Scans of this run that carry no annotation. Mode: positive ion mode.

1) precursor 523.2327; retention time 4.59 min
msms = [(465.1324, 100.0), (514.3171, 14.6), (505.4140, 13.8), (504.7236, 9.4), (136.9922, 6.1), (386.8892, 5.5), (377.3096, 5.3), (316.9621, 5.3), (477.2523, 4.4), (487.3669, 4.4), (285.2580, 4.3), (463.2502, 4.1), (485.0768, 4.1), (491.3123, 4.0)]

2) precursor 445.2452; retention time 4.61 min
msms = [(427.2379, 100.0), (387.1851, 59.4), (385.2053, 35.2), (429.0306, 21.4), (316.2431, 15.6), (417.3405, 12.0), (363.0650, 8.6), (361.7006, 7.0), (165.0195, 6.8), (367.0893, 5.9), (389.2173, 3.4)]

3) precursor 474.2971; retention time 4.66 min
msms = [(387.1500, 100.0), (456.3203, 15.5), (457.2299, 13.7), (455.3571, 8.5), (386.4249, 5.2), (356.9420, 5.1), (448.1157, 5.0), (414.1246, 4.9), (342.2124, 3.7), (315.1411, 3.2)]

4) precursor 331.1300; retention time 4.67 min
msms = [(275.0705, 100.0), (174.9954, 63.7), (231.0834, 40.0), (83.0895, 9.3), (227.0692, 8.6), (180.9803, 7.5), (101.0687, 3.0)]

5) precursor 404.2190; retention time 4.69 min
msms = [(387.1243, 100.0), (386.2926, 83.6), (385.2513, 28.4), (348.1681, 15.9), (342.1374, 15.8), (291.3208, 14.2), (358.2945, 13.5), (333.4054, 11.8), (388.3268, 11.5), (361.1938, 9.3), (347.2979, 9.0), (328.2457, 8.6), (359.1758, 8.2), (295.2358, 7.6)]

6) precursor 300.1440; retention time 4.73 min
msms = [(283.1660, 100.0), (282.1686, 63.3), (258.1396, 13.2), (198.1768, 9.8), (159.1735, 9.7), (222.0670, 8.1), (151.0889, 7.6), (264.2834, 7.5), (240.1857, 6.8), (96.0940, 5.3), (114.0939, 4.8), (269.8778, 4.0), (241.1681, 3.8), (142.9488, 3.7)]

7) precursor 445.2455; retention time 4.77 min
msms = [(427.2759, 100.0), (429.1299, 91.1), (409.0656, 32.5), (343.2140, 17.8), (333.1707, 16.7), (371.1967, 14.6), (445.2390, 12.0), (340.9931, 10.6), (269.2851, 9.0), (428.2708, 8.8), (437.1578, 8.8), (347.2463, 8.4), (357.1616, 8.1), (325.2421, 7.3)]

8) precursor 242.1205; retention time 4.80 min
msms = [(224.2234, 100.0), (225.1985, 88.2), (207.1305, 48.6), (182.1425, 44.1), (206.1836, 35.6), (141.9275, 17.0), (114.0224, 16.1), (205.0853, 13.5), (200.1373, 11.9), (133.0859, 11.2), (201.1062, 10.1), (181.2140, 10.1), (189.2009, 9.6), (183.1000, 7.7)]

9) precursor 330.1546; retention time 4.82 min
msms = [(207.0905, 100.0), (268.2758, 33.4), (312.2306, 24.0), (186.0897, 19.9), (313.2337, 19.0), (271.0179, 11.8), (174.8869, 8.1), (269.3087, 8.0), (145.1324, 7.7), (274.8280, 7.0), (284.2448, 6.9), (295.2650, 6.3), (258.2067, 6.1), (288.2018, 5.6)]

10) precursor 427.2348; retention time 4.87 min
msms = [(328.8339, 100.0), (306.8505, 9.4), (226.8860, 8.4), (111.0440, 5.2), (129.0547, 4.5), (101.0598, 3.3)]

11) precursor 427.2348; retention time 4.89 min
msms = [(269.1285, 100.0), (409.2173, 43.2), (328.8109, 39.0), (128.9744, 32.3), (287.2009, 14.2), (410.2905, 12.8), (343.1676, 11.4), (111.0539, 11.0), (367.1615, 9.5), (297.3482, 9.5), (315.2782, 7.4), (391.4691, 6.9), (395.2416, 6.3), (291.1991, 6.2)]

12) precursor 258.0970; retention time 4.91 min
msms = [(241.1634, 100.0), (240.1427, 65.2), (185.9398, 34.3), (198.9908, 23.6), (168.0140, 18.9), (213.1449, 14.4), (216.9423, 13.6), (199.7662, 13.0), (215.1469, 11.1), (137.1307, 10.6), (178.1335, 10.3), (214.2726, 10.0), (134.0077, 9.6), (226.1195, 8.9)]

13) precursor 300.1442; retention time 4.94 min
msms = [(283.1516, 100.0), (282.1900, 85.9), (240.2001, 45.1), (254.2503, 35.0), (195.1030, 27.4), (255.2595, 25.2), (193.1759, 20.3), (117.0357, 19.7), (264.1768, 19.2), (216.1147, 16.0), (136.9801, 15.8), (258.9559, 13.9), (165.0260, 13.8), (268.1747, 12.8)]

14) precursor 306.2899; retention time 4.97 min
msms = [(288.2067, 100.0), (238.0728, 77.0), (207.1100, 76.6), (289.1263, 54.8), (264.1029, 46.4), (125.0844, 42.1), (260.1929, 33.0), (270.1217, 27.1), (245.1152, 17.9), (278.2829, 16.1), (271.1648, 16.1), (268.9324, 15.8), (274.1929, 14.9), (244.0953, 14.5)]

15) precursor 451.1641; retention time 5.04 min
msms = [(395.0572, 100.0), (387.1487, 67.1), (433.0945, 60.0), (394.1491, 6.7), (331.0853, 5.4)]

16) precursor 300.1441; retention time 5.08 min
msms = [(283.1790, 100.0), (282.1577, 46.8), (168.0151, 19.1), (242.1250, 13.2), (259.0747, 12.6), (240.1870, 11.0), (203.0943, 10.8), (159.1603, 9.9), (284.0840, 9.9), (255.1178, 9.5), (164.8779, 9.3), (225.1902, 8.9), (123.0796, 8.9), (156.0578, 8.3)]

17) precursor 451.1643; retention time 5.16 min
msms = [(395.0580, 100.0), (387.1133, 60.3), (433.0934, 57.1), (331.0864, 4.9), (394.0412, 3.9)]

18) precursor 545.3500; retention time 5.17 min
msms = [(488.9375, 100.0), (485.1238, 63.9), (527.2351, 61.2), (528.2901, 38.5), (486.8412, 25.7), (536.0544, 19.5), (460.1359, 19.3), (526.4818, 15.8), (449.1425, 15.0), (450.0848, 13.8), (430.8567, 13.0), (455.9026, 12.3), (371.0595, 12.3), (355.1926, 12.2)]

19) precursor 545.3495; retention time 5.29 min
msms = [(536.0786, 100.0), (527.3974, 82.3), (507.1185, 34.1), (536.8025, 33.2), (487.2489, 30.1), (485.0372, 28.1), (489.0974, 27.3), (366.2678, 24.9), (526.6295, 23.2), (357.0688, 16.9), (311.1125, 16.7), (321.7420, 16.1), (528.2381, 15.1), (299.6754, 14.8)]

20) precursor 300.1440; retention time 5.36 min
msms = [(283.2775, 100.0), (282.2952, 97.6), (240.2379, 30.8), (111.0304, 17.4), (101.0134, 17.0), (172.1433, 11.7), (265.2927, 10.8), (268.2387, 8.5), (258.2632, 7.9), (112.0710, 7.6), (194.1385, 6.9), (270.0509, 6.9), (256.1683, 6.8), (259.0852, 6.8)]

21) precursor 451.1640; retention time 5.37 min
msms = [(395.0682, 100.0), (387.0811, 18.6), (442.8029, 18.5), (433.1806, 16.0)]

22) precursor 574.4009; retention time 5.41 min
msms = [(556.2440, 100.0), (557.2743, 70.7), (565.2798, 55.2), (511.0958, 33.0), (487.1942, 26.4), (538.3762, 19.4), (539.2809, 18.3), (488.7309, 17.8), (357.2483, 17.4), (516.3160, 16.9), (565.9231, 14.8), (514.4119, 13.6), (476.0164, 13.2), (344.1625, 12.7)]

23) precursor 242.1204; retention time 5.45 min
msms = [(224.2225, 100.0), (181.9390, 50.5), (210.1808, 17.7), (225.1779, 14.8), (214.2597, 14.0), (165.8358, 10.5), (196.0510, 10.0), (106.0966, 9.6), (200.1113, 9.2), (134.9993, 6.1), (182.9034, 6.0), (155.0711, 5.7), (181.0913, 4.8), (116.0980, 4.4)]

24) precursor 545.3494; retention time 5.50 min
msms = [(527.3425, 100.0), (484.9378, 54.3), (481.8994, 49.0), (509.2948, 46.6), (487.2802, 32.8), (401.3104, 26.1), (483.3994, 25.4), (355.0810, 24.9), (451.2748, 20.0), (253.2165, 18.4), (513.3193, 16.0), (528.3381, 15.6), (153.1337, 12.7), (230.1249, 12.5)]

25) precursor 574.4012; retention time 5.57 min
msms = [(556.4298, 100.0), (557.3386, 85.8), (565.3333, 35.8), (487.3766, 33.2), (511.2177, 27.2), (542.4693, 25.9), (538.1214, 22.0), (488.3026, 20.6), (485.1974, 19.9), (555.4579, 18.9), (486.4210, 18.7), (344.0241, 18.0), (432.3201, 17.0), (539.0325, 16.7)]

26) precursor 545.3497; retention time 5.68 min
msms = [(527.0669, 100.0), (484.7841, 76.8), (536.1349, 46.6), (323.0699, 43.0), (487.2484, 41.4), (507.2065, 36.6), (357.0720, 36.1), (314.0403, 30.8), (413.3665, 28.0), (398.2445, 25.9), (536.7776, 24.0), (502.9527, 23.2), (491.4043, 22.7), (457.0655, 20.2)]

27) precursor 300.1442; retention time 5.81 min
msms = [(282.2393, 100.0), (283.1576, 77.4), (239.9972, 28.6), (183.1845, 21.0), (263.9699, 19.1), (138.9136, 17.1), (168.0443, 16.6), (212.2338, 15.0), (110.1472, 15.0), (200.2303, 14.3), (258.1281, 14.0), (241.1055, 13.1), (256.2033, 12.3), (270.3137, 11.3)]

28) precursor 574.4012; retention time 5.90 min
msms = [(556.4703, 100.0), (557.4200, 92.5), (452.3830, 46.3), (487.4364, 30.5), (451.4580, 30.3), (488.3503, 23.7), (542.3346, 21.2), (555.8699, 20.2), (538.3199, 19.4), (489.3423, 17.4), (420.4293, 14.7), (516.4585, 14.4), (419.2925, 13.8), (539.3491, 13.7)]

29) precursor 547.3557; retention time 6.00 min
msms = [(529.3595, 100.0), (487.1804, 76.3), (530.3776, 50.9), (488.2879, 37.3), (538.1425, 33.2), (515.2978, 24.8), (183.9267, 19.6), (448.9551, 11.6), (528.6769, 11.6), (295.1497, 9.5), (538.8734, 9.4), (472.2747, 8.7), (411.1093, 7.9), (511.2943, 7.8)]

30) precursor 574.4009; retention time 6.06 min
msms = [(487.1572, 100.0), (556.4559, 82.3), (514.3562, 69.2), (557.5197, 67.2), (431.2834, 63.1), (455.1862, 46.0), (539.4556, 35.0), (538.3199, 25.6), (534.6993, 25.3), (513.5941, 22.8), (383.1531, 22.7), (536.4595, 22.6), (329.2516, 22.2), (456.0095, 22.1)]

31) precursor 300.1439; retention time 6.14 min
msms = [(283.1292, 100.0), (282.2866, 44.4), (264.3046, 18.8), (254.2520, 18.8), (229.9294, 18.5), (240.9556, 16.1), (154.1495, 13.4), (173.1750, 12.8), (242.0192, 11.8), (240.2132, 10.2), (203.0618, 9.7), (186.0944, 9.6), (253.2147, 7.7), (113.0502, 7.7)]

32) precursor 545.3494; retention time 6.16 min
msms = [(527.3093, 100.0), (485.0544, 64.4), (484.2090, 41.0), (528.2968, 36.4), (487.2135, 33.2), (183.9398, 25.5), (509.2278, 23.0), (529.0238, 18.3), (427.2022, 16.6), (445.2277, 16.4), (413.2882, 15.9), (429.0786, 15.6), (425.2939, 15.0), (503.3275, 13.6)]

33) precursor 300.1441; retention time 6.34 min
msms = [(283.2502, 100.0), (282.2384, 84.9), (254.2298, 36.5), (265.0179, 33.6), (291.8933, 23.0), (101.9858, 15.0), (240.2522, 13.9), (244.2425, 9.6), (199.1285, 9.6), (247.0959, 9.3), (202.1469, 8.4), (185.2388, 7.2), (168.0674, 5.3), (140.0930, 5.2)]

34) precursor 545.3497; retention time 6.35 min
msms = [(184.0734, 100.0), (185.0770, 22.5), (371.1647, 10.8), (357.1460, 8.5), (485.1048, 7.8), (159.9516, 5.7), (105.8496, 4.7), (218.2108, 4.5), (338.1299, 4.5), (436.2708, 4.4), (110.8666, 4.3), (104.1070, 4.3)]

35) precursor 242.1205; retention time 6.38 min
msms = [(223.8874, 100.0), (225.1642, 91.1), (182.1314, 81.1), (200.0305, 21.0), (184.1081, 18.7), (199.0236, 15.0), (164.2103, 9.0), (129.1187, 8.8), (206.2017, 8.2), (119.0967, 7.2), (195.2441, 6.6), (170.1611, 5.9), (183.1788, 5.6), (137.0774, 5.3)]

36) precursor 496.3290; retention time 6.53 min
msms = [(478.2567, 100.0), (477.2971, 47.1), (183.9873, 27.5), (185.0033, 11.5), (104.0390, 8.0), (185.9835, 5.8), (476.2513, 4.9), (105.0436, 3.6)]

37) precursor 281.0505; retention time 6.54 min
msms = [(263.2851, 100.0), (206.9864, 67.7), (206.1382, 23.1), (148.9029, 13.9), (151.0697, 10.3), (267.0848, 9.0), (219.8858, 9.0), (239.3016, 8.4), (193.0480, 6.8), (135.1068, 6.7), (123.1202, 6.6), (139.0484, 6.4), (175.0003, 5.9), (71.0955, 5.3)]

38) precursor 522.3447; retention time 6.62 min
msms = [(184.0733, 100.0), (185.0769, 38.0), (186.0777, 28.1), (104.1069, 3.9), (504.3352, 3.2)]

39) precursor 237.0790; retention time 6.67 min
msms = [(104.0968, 100.0), (219.1436, 94.1), (218.2512, 11.6), (191.2155, 11.2), (177.0189, 11.1), (179.1674, 11.0), (195.1225, 10.9), (209.0471, 10.7), (175.1510, 5.8), (123.1233, 5.4), (161.1686, 5.1), (201.1908, 4.8), (139.0590, 4.7), (163.1681, 4.2)]

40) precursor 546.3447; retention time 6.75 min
msms = [(528.2793, 100.0), (527.2985, 52.9), (529.2656, 37.1), (183.9721, 27.2), (184.9739, 9.0), (185.9748, 4.6), (526.2896, 3.3)]

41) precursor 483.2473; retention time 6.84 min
msms = [(483.2480, 100.0), (184.0733, 79.1), (104.1068, 30.8), (146.9818, 22.0), (337.2740, 11.9), (464.3134, 8.4), (185.0769, 4.5), (439.2222, 2.7)]

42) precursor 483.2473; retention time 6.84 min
msms = [(464.3064, 100.0), (465.3001, 39.4), (184.0161, 35.3), (104.0315, 11.8), (359.2899, 5.9), (146.9363, 5.1), (337.2441, 4.3)]

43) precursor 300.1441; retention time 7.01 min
msms = [(283.2428, 100.0), (282.1835, 95.0), (265.2456, 43.1), (195.0602, 40.3), (227.1653, 31.2), (167.9917, 26.7), (254.1649, 25.0), (132.0355, 21.2), (187.9730, 19.0), (236.2418, 18.6), (97.0771, 17.7), (242.1763, 15.4), (159.1221, 14.7), (273.1124, 14.0)]

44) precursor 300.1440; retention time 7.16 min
msms = [(283.2429, 100.0), (282.1548, 44.8), (212.1465, 16.6), (168.0130, 14.9), (268.2386, 14.7), (254.1397, 13.7), (208.1056, 11.6), (240.2077, 7.7), (97.0315, 7.1), (214.1820, 6.9), (183.1736, 6.5), (174.1334, 5.8), (238.9531, 5.7), (99.0204, 5.7)]

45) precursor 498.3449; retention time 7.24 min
msms = [(480.2470, 100.0), (183.9983, 96.0), (184.9934, 40.6), (479.3019, 38.7), (185.9937, 24.8), (478.2690, 4.0)]

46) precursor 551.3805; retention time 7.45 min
msms = [(492.3080, 100.0), (146.9818, 98.6), (346.3331, 54.7), (551.3815, 21.5), (368.3155, 6.0)]

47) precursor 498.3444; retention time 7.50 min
msms = [(479.2938, 100.0), (480.2616, 84.6), (183.9971, 33.1), (185.0072, 13.6), (104.0286, 8.7), (478.4282, 5.8), (186.0511, 4.8), (105.0419, 4.0)]

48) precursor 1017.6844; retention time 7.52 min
msms = [(184.0732, 100.0), (496.3398, 27.1), (104.1068, 15.4), (522.3556, 6.7), (478.3295, 4.7)]

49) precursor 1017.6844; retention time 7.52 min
msms = [(496.2974, 100.0), (522.3215, 92.7), (625.4408, 28.0), (478.3417, 17.8), (504.3237, 14.5), (510.3451, 7.8), (679.3976, 7.0), (536.3506, 5.7)]

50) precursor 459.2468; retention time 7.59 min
msms = [(313.1969, 100.0), (146.8491, 76.5), (415.1069, 31.6), (335.2610, 17.6), (403.1814, 8.1), (441.3167, 7.4), (314.2609, 4.3)]

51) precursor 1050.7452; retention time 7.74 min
msms = [(184.0733, 100.0), (522.3560, 59.9), (529.3994, 58.2), (104.1068, 56.3), (511.3890, 10.2), (504.3455, 9.8), (258.1102, 3.2)]

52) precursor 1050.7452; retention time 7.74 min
msms = [(522.2900, 100.0), (529.3464, 100.0), (625.3786, 25.1), (632.3860, 23.8), (511.3441, 17.3), (504.3018, 16.1), (536.3041, 6.3), (543.3411, 5.7), (528.3283, 3.9)]

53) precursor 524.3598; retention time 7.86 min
msms = [(506.3246, 100.0), (469.1307, 22.3), (184.0192, 18.1), (505.3345, 18.0), (185.0066, 8.1), (186.0839, 5.0), (504.3787, 3.1)]

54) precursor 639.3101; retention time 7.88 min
msms = [(583.2483, 100.0), (527.1860, 28.6), (582.2457, 23.4), (639.3116, 16.2), (526.1838, 13.7), (394.0896, 7.7), (395.0912, 6.7), (393.0865, 4.4), (338.0270, 3.2)]

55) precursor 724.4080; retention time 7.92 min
msms = [(638.3567, 100.0), (637.3623, 30.7), (675.4932, 17.6), (472.3543, 16.1), (692.9120, 15.1), (707.6894, 14.5), (477.2517, 14.4), (690.5281, 12.3), (659.3776, 11.8), (694.4411, 11.6), (692.3012, 11.1), (660.9442, 10.7), (544.3524, 9.5), (636.5728, 8.6)]

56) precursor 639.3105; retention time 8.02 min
msms = [(583.2488, 100.0), (527.1865, 29.7), (582.2460, 22.7), (639.3122, 16.2), (526.1841, 13.1), (394.0900, 8.8), (395.0916, 7.3), (393.0870, 3.8)]

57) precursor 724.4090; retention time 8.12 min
msms = [(690.5170, 100.0), (675.4147, 94.1), (707.3242, 68.4), (706.2168, 65.2), (665.3894, 56.1), (588.3133, 44.4), (692.5044, 43.4), (574.4166, 37.3), (674.6541, 30.2), (639.4664, 28.9), (621.2438, 23.3), (647.3295, 21.8), (688.1234, 20.5), (666.3410, 19.0)]

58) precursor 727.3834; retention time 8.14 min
msms = [(669.3317, 100.0), (727.3853, 45.8), (613.2681, 32.7), (369.1813, 8.5), (557.2028, 5.1)]

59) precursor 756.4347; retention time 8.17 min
msms = [(669.3314, 100.0), (613.2689, 49.9), (756.4394, 17.0), (369.1815, 10.2), (392.6711, 4.3), (322.7411, 3.5), (294.9203, 3.3), (181.8361, 3.2), (743.5771, 3.2), (192.0280, 3.1), (115.1088, 3.1), (363.2309, 3.1)]

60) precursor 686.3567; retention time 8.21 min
msms = [(184.0731, 100.0), (386.2095, 40.8), (401.2090, 30.9), (341.8930, 15.6), (375.9795, 14.2), (241.2388, 14.0), (470.2322, 14.0), (671.8384, 13.9), (358.9774, 13.8), (297.2119, 13.4), (304.9907, 12.3), (139.0850, 12.0), (160.0606, 10.7), (100.9630, 10.7)]

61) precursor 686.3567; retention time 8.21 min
msms = [(669.2295, 100.0), (668.3020, 6.8)]

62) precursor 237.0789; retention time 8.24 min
msms = [(104.0128, 100.0), (109.0963, 69.6), (171.9730, 40.0), (149.0940, 33.9), (151.1611, 26.9), (173.0007, 16.8), (163.1719, 14.5), (89.0928, 12.1), (220.2491, 11.7), (175.1672, 11.3), (95.0869, 10.3), (143.1345, 10.0), (139.0201, 9.1), (104.9814, 6.7)]

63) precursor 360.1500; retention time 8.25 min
msms = [(311.1615, 100.0), (342.2056, 68.2), (343.1776, 49.7), (332.0370, 12.4), (237.0457, 11.6), (344.3250, 10.8), (119.1598, 6.4), (301.9674, 6.3), (202.1701, 6.1), (304.2401, 6.1), (283.2004, 5.6), (249.1025, 5.1), (300.8477, 4.6), (83.0066, 4.0)]

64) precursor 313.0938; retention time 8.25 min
msms = [(313.0957, 100.0), (227.0395, 20.4), (226.0433, 16.9), (225.0420, 14.5), (243.0344, 11.4), (242.0382, 9.0), (241.0377, 8.5), (209.0286, 6.6), (224.0275, 5.8), (208.0326, 5.1), (207.0323, 5.0), (223.0275, 5.0), (107.0521, 4.8), (211.0081, 1.4)]

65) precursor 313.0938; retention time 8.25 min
msms = [(209.0300, 100.0), (225.0389, 91.0), (224.2563, 63.4), (208.0917, 44.5), (227.0690, 36.2), (223.0030, 35.7), (243.1446, 30.7), (242.1156, 28.0), (225.9191, 22.6), (207.0539, 18.0), (281.1934, 12.4), (89.0932, 11.9), (211.1817, 10.1), (295.0725, 7.7)]

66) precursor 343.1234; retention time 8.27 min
msms = [(262.8886, 100.0), (282.2435, 39.0), (265.0447, 35.4), (299.3263, 26.8), (290.8439, 25.3), (105.0930, 24.6), (99.1116, 23.4), (190.1318, 23.2), (113.8415, 23.0)]

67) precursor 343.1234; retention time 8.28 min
msms = [(325.1771, 100.0), (123.0538, 33.1), (303.0070, 27.2), (176.9932, 25.2), (240.2107, 24.3), (269.1359, 22.5), (199.0960, 22.0), (326.3317, 21.4), (243.1086, 19.9), (119.0712, 18.8), (301.7218, 17.6), (309.2562, 14.9), (299.1379, 14.5), (323.7063, 14.0)]

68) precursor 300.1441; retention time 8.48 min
msms = [(282.2721, 100.0), (283.2097, 69.1), (156.1354, 24.5), (258.2035, 22.1), (254.2782, 20.5), (240.1726, 14.7), (121.1522, 11.1), (284.0457, 10.9), (225.1516, 10.4), (206.0187, 8.8), (226.1292, 7.2), (127.9197, 6.7), (252.7519, 6.0), (139.0011, 5.4)]

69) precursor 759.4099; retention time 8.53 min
msms = [(401.2086, 100.0), (701.3578, 45.7), (184.0734, 10.6), (245.0935, 9.5), (241.0624, 6.4), (371.1976, 5.5), (301.1559, 3.6)]

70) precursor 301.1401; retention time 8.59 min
msms = [(301.1430, 100.0), (240.2322, 2.5), (245.0795, 0.9), (106.0641, 0.8)]

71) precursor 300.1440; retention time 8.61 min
msms = [(282.1628, 100.0), (167.9680, 62.8), (283.1535, 52.1), (265.2281, 47.7), (111.0813, 19.7), (251.1154, 13.4), (112.9906, 12.2), (226.1653, 11.5), (135.1237, 11.2), (107.0847, 11.1), (217.1864, 11.0), (239.9374, 10.8), (283.8162, 9.9), (277.2693, 9.7)]

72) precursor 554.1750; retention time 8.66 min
msms = [(297.2610, 100.0), (296.2508, 95.1), (313.2348, 86.6), (537.3510, 72.5), (536.4103, 72.0), (295.2394, 39.8), (535.4183, 28.9), (371.1512, 28.4), (511.1192, 21.2), (519.4016, 18.7), (314.2424, 17.9), (493.3553, 17.5), (495.3139, 16.6), (496.2433, 16.5)]

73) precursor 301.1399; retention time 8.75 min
msms = [(301.1430, 100.0), (240.2321, 3.0), (245.0787, 1.0)]

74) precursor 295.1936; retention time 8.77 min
msms = [(277.1650, 100.0), (263.2526, 34.4), (237.1363, 13.1), (259.1385, 9.3), (235.1735, 8.9), (179.1082, 8.5), (149.0053, 8.2), (123.0437, 8.0), (137.0771, 7.5), (221.1534, 7.1), (109.0471, 6.7), (95.0074, 6.2), (207.1375, 6.2), (245.1923, 5.4)]

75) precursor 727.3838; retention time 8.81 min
msms = [(669.4198, 100.0), (709.1781, 62.8), (667.1052, 39.2), (642.4273, 30.8), (668.1774, 27.7), (546.4714, 23.3), (683.4167, 17.3), (641.5811, 16.8), (613.2600, 15.4), (607.4648, 14.4), (623.8180, 12.5), (645.3194, 11.6), (547.3726, 11.4), (627.3553, 10.4)]

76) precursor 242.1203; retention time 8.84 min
msms = [(224.1623, 100.0), (182.0962, 53.7), (225.0845, 51.0), (183.0157, 24.2), (196.1536, 16.2), (185.9933, 15.7), (199.9886, 11.6), (207.1886, 11.0), (214.0285, 9.0), (141.1516, 8.4), (206.0604, 8.2), (223.2433, 6.6), (95.0363, 6.4), (137.1294, 6.3)]

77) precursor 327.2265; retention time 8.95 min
msms = [(309.2030, 100.0), (251.0163, 58.7), (267.2589, 37.8), (239.1450, 27.4), (285.1982, 26.2), (253.1072, 26.1), (133.0258, 18.9), (299.2092, 18.8), (177.1901, 17.0), (123.1027, 16.6), (136.9830, 15.8), (89.1255, 15.6), (269.1845, 15.6), (281.0681, 13.7)]

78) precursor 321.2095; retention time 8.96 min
msms = [(303.1805, 100.0), (263.1262, 16.0), (275.2234, 15.3), (303.9406, 15.3), (261.1824, 13.3), (245.1405, 11.8), (293.2675, 11.5), (123.1474, 10.5), (279.1355, 10.3), (286.0208, 9.9), (243.0360, 8.1), (265.3258, 7.8), (203.0919, 7.8), (285.2827, 7.6)]

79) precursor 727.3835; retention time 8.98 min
msms = [(727.3862, 100.0), (667.4224, 61.8), (668.4003, 53.5), (669.3177, 51.1), (709.5605, 44.1), (710.5040, 16.4), (184.1762, 12.2), (642.2844, 11.3), (465.3770, 10.9), (651.4975, 10.8), (463.2399, 10.2), (525.3061, 10.1), (639.2752, 9.3), (569.3974, 9.2)]

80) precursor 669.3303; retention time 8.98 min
msms = [(613.2686, 100.0), (369.1826, 99.9), (557.2065, 53.2), (669.3267, 43.4), (313.1199, 30.2), (181.0261, 17.1), (283.1093, 11.8), (245.0937, 7.9), (501.1452, 3.5), (383.1985, 3.2), (189.0313, 3.2)]

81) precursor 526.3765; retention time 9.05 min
msms = [(508.2891, 100.0), (507.3369, 39.6), (183.9777, 23.8), (184.9928, 9.9), (186.0015, 4.8), (506.3270, 4.5)]

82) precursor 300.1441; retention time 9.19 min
msms = [(283.2144, 100.0), (282.2711, 80.8), (258.2106, 34.6), (211.1456, 24.1), (265.1555, 19.1), (114.0293, 15.7), (241.9933, 11.2), (146.9536, 9.4), (254.1411, 9.2), (264.2411, 8.6), (184.2148, 8.4), (237.2445, 6.0), (250.1116, 6.0), (98.9945, 5.6)]

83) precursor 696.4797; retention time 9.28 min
msms = [(309.2787, 100.0), (526.2878, 49.0), (638.3459, 29.2), (465.2344, 16.5), (171.1375, 13.2), (184.0727, 12.2), (227.1996, 11.4), (133.0857, 9.1), (582.2852, 6.2), (637.3415, 5.9), (551.0815, 4.1), (138.8479, 3.9), (597.8199, 3.7), (538.3754, 3.6)]

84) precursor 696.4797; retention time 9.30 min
msms = [(664.4462, 100.0), (638.3618, 22.9), (679.4656, 17.2), (611.3043, 10.7), (309.3341, 7.8), (678.5099, 4.5), (637.3686, 3.1)]

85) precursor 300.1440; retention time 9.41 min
msms = [(283.1952, 100.0), (282.2066, 69.7), (258.2810, 32.4), (99.9764, 17.8), (259.0087, 10.7), (269.1769, 8.1), (264.7212, 7.9), (108.1171, 6.2), (272.2934, 6.2), (216.0821, 5.7), (139.1158, 4.4), (113.0636, 4.1), (209.0539, 3.5)]

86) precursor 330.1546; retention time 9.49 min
msms = [(207.0667, 100.0), (186.0000, 43.1), (313.2487, 39.2), (268.2202, 25.3), (269.2501, 13.9), (272.2703, 13.7), (312.1975, 13.5), (258.1153, 8.9), (186.9454, 8.6), (295.1484, 8.0), (311.2297, 6.3), (206.2512, 5.9), (144.9821, 4.9), (188.0223, 4.5)]

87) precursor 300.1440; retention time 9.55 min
msms = [(283.1605, 100.0), (282.1024, 84.7), (127.1277, 19.8), (225.1100, 14.8), (272.1965, 12.3), (167.8852, 12.1), (226.0793, 9.7), (240.1533, 9.4), (184.0825, 7.7), (182.2073, 7.7), (222.9836, 7.3), (236.0930, 6.7), (257.9568, 6.6), (265.1153, 5.8)]

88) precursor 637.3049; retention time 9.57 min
msms = [(581.1844, 100.0), (393.0183, 58.3), (525.1370, 16.5), (336.9675, 16.3), (469.1061, 11.7), (412.9901, 7.3), (449.0829, 6.2), (363.0969, 4.1), (306.8901, 4.0)]

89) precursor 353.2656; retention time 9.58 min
msms = [(335.1257, 100.0), (230.0549, 72.5), (151.0648, 44.5), (193.0903, 37.4), (279.1405, 29.2), (265.0581, 28.4), (109.0824, 28.0), (317.3023, 24.9), (221.0877, 23.7), (123.0287, 21.7), (191.1149, 18.2), (293.2008, 15.1), (125.0322, 13.6), (307.1743, 13.4)]

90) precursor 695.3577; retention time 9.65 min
msms = [(677.3831, 100.0), (678.2382, 37.3), (457.1647, 33.0), (453.1767, 29.9), (610.1079, 29.4), (621.3814, 17.6), (634.1989, 16.8), (637.3578, 14.6), (676.2853, 12.7), (601.2847, 12.2), (635.3815, 11.8), (581.2147, 11.7), (597.2100, 11.6), (659.2546, 11.6)]

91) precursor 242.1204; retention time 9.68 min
msms = [(224.2267, 100.0), (225.2231, 70.9), (182.1128, 30.7), (200.0062, 13.2), (207.1405, 12.7), (169.0939, 8.9), (183.9864, 8.5), (210.0665, 7.6), (81.0667, 6.5), (128.1076, 5.2), (153.9197, 5.1), (114.1022, 4.8), (214.2192, 4.4), (163.9688, 4.4)]

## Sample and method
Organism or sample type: Homo sapiens
Acquired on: LTQ Velos ETD
Study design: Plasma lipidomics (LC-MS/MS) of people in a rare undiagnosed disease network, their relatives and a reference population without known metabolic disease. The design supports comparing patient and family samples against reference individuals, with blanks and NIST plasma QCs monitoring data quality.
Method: LC-MS/MS lipidomics positive mode
Clinical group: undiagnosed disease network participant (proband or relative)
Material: blood plasma
Project: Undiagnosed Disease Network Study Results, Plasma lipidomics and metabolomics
